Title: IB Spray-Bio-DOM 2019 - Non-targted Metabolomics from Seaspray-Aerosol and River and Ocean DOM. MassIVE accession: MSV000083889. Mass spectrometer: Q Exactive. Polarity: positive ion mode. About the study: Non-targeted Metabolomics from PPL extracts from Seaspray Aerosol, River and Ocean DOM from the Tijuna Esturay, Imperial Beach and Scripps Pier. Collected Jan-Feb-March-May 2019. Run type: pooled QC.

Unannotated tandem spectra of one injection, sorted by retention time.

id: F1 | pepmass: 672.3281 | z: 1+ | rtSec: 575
Product m/z I(rel)
=======================
268.097     100
286.108     63
314.139     44

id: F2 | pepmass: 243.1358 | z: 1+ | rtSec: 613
Product m/z I(rel)
=======================
95.086      100
119.086     100
147.118     99
133.101     81
197.132     74
81.070      64
151.112     62
179.107     58
179.144     57
137.096     57

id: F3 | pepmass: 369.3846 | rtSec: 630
Product m/z I(rel)
=======================
324.327     100
369.385     53

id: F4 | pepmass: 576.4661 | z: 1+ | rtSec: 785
Product m/z I(rel)
=======================
90.977      100
158.964     64
226.952     50
334.241     10
304.895     5
236.909     3
88.902      3

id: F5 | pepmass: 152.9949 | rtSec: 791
Product m/z I(rel)
=======================
111.968     100
89.002      96
112.018     55
129.979     45
98.007      42
117.960     29
88.952      23
100.014     21
135.970     16
88.004      13

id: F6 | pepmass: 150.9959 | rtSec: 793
Product m/z I(rel)
=======================
87.004      100
113.964     64
110.020     32
131.974     32
77.999      22
99.014      8
96.009      3
90.009      2
